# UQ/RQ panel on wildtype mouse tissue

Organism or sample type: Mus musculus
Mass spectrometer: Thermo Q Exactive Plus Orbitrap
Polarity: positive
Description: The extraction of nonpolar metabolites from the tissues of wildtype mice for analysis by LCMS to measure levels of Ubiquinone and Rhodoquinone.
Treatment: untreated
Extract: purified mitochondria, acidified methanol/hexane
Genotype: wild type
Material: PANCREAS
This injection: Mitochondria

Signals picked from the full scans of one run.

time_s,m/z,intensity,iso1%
132,952.772,3.3e4,-
132,943.492,3.3e4,-
132,872.548,3.3e4,-
132,974.756,3.0e4,-
132,737.580,2.1e4,-
133,842.508,7.9e4,59
133,949.747,6.7e4,-
133,651.432,3.3e4,-
133,622.477,2.5e4,-
133,894.697,2.4e4,-
133,851.552,2.2e4,-
133,908.749,2.1e4,-
133,646.482,4.5e4,-
133,855.581,3.2e4,-
133,846.514,4.5e4,-
133,884.749,2.5e4,-
133,693.439,2.1e4,-
133,864.667,8.0e4,-
133,872.535,3.4e4,-
133,621.465,3.0e4,-
133,870.548,2.7e4,-
133,703.373,2.0e4,-
133,824.558,8.2e4,-
133,815.543,6.6e4,-
133,866.681,5.1e4,-
133,852.543,4.0e4,-
133,932.522,2.9e4,-
133,684.390,2.8e4,-
133,764.598,8.3e4,-
133,612.507,3.3e4,-
133,749.525,3.1e4,-
133,882.599,2.8e4,-
134,820.537,7.5e4,-
134,665.451,2.7e4,-
134,728.543,3.1e4,-
134,846.532,2.7e4,-
134,884.521,2.5e4,-
134,685.388,2.2e4,-
134,858.514,7.4e4,-
134,886.545,4.6e4,-
